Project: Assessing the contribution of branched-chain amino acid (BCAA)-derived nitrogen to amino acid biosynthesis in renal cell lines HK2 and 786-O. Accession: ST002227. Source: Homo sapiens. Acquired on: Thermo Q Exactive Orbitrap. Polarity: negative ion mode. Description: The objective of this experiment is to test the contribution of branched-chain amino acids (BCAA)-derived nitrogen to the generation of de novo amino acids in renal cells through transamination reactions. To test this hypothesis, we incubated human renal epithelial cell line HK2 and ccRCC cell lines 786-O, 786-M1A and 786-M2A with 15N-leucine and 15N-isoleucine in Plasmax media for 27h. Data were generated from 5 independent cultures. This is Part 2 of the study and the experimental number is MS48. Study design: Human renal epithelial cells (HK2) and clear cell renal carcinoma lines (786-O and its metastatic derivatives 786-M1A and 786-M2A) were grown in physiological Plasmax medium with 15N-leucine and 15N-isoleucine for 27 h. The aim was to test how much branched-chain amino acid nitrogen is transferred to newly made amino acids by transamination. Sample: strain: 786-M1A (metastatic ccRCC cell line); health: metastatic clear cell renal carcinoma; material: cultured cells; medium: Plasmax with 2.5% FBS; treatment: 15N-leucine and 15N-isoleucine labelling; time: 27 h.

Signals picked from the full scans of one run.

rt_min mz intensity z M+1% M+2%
6.01 197.807 1.5e5 - - -
6.01 215.055 6.0e4 - - -
6.03 172.829 2.3e5 - - -
6.03 94.993 6.1e4 - - -
6.03 240.064 5.5e4 - - -
6.05 115.059 2.3e5 - - -
6.05 348.875 8.9e4 - - -
6.05 161.045 8.9e4 - - -
6.05 248.837 5.3e4 - - -
6.05 155.865 5.1e4 - - -
6.07 130.957 6.5e5 - - -
6.07 103.999 5.1e5 - - -
6.07 170.833 4.3e5 - - -
6.07 255.034 2.9e5 - - -
6.07 165.019 2.8e5 - - -
6.07 125.900 1.4e5 - - -
6.07 174.828 1.0e5 - - -
6.07 174.839 9.1e4 - - -
6.07 199.804 6.9e4 - - -
6.09 129.092 4.9e5 - - -
6.09 140.071 9.4e4 - - -
6.09 411.089 6.6e4 - - -
6.09 309.170 5.0e4 - - -
6.11 333.011 1.0e5 - - -
6.11 269.900 9.9e4 - - -
6.11 254.038 7.4e4 - - -
6.13 132.954 2.9e5 - - -
6.13 76.970 1.7e5 - - -
6.13 258.055 1.4e5 1 27 -
6.15 130.957 7.0e5 - - -
6.15 103.999 5.1e5 - - -
6.15 417.179 1.8e5 - - -
6.15 153.868 8.3e4 - - -
6.15 76.959 8.0e4 - - -
6.17 270.898 2.5e5 - - -
6.17 147.029 6.9e4 - - -
6.17 114.051 6.6e4 - - -
6.17 93.019 6.3e4 - - -
6.17 421.929 5.2e4 - - -
6.19 419.175 6.0e4 - - -
6.19 120.948 5.2e4 - - -
6.21 125.900 8.0e4 - - -
6.21 330.165 6.4e4 - - -
6.21 132.862 6.0e4 - - -
6.21 440.678 4.9e4 - - -
6.24 256.059 4.3e5 1 9 -
6.24 212.023 3.1e5 - - -
6.24 132.900 2.2e5 - - -
6.24 118.951 1.1e5 - - -
6.24 227.128 9.4e4 - - -
6.24 176.825 5.2e4 - - -
6.26 137.891 1.7e5 - - -
6.26 294.178 1.2e5 - - -
6.26 236.105 5.5e4 - - -
6.26 132.873 5.3e4 - - -
6.28 129.092 4.6e5 - - -
6.28 135.894 4.5e5 - - -
6.28 176.843 5.2e4 - - -
6.30 141.923 2.5e5 - - -
6.30 125.900 7.8e4 - - -
6.30 114.052 6.7e4 - - -
6.30 341.869 6.1e4 - - -
6.32 154.869 2.3e5 - - -
6.32 208.923 9.2e4 - - -
6.32 223.108 7.5e4 - - -
6.32 261.054 6.2e4 - - -
6.34 238.127 4.5e5 - - -
6.34 116.071 3.0e5 - - -
6.34 99.925 2.0e5 - - -
6.34 242.103 1.6e5 - - -
6.34 388.711 1.0e5 - - -
6.34 157.050 9.7e4 - - -
6.34 96.966 9.6e4 - - -
6.34 177.033 8.6e4 - - -
6.34 244.118 7.9e4 - - -
6.34 618.548 6.6e4 - - -
6.34 331.983 6.4e4 - - -
6.34 155.107 5.4e4 - - -
6.36 112.017 2.3e5 - - -
6.36 331.149 1.7e5 - - -
6.36 116.056 9.0e4 - - -
6.36 162.040 7.6e4 - - -
6.36 132.862 4.9e4 - - -
6.38 130.957 6.7e5 - - -
6.38 275.097 3.7e5 1 18 -
6.38 152.871 3.3e5 - - -
6.38 330.753 1.3e5 - - -
6.38 238.108 9.2e4 - - -
6.38 201.076 6.4e4 - - -
6.40 143.107 9.3e5 - - -
6.40 103.999 5.1e5 - - -
6.40 189.076 1.1e5 - - -
6.40 108.937 8.0e4 - - -
6.40 112.023 7.1e4 - - -
6.40 316.139 6.3e4 - - -
6.40 191.019 6.3e4 - - -
6.42 293.175 6.6e5 - - -
6.42 274.104 1.6e5 - - -
6.42 204.087 1.4e5 - - -
6.42 233.102 9.1e4 - - -
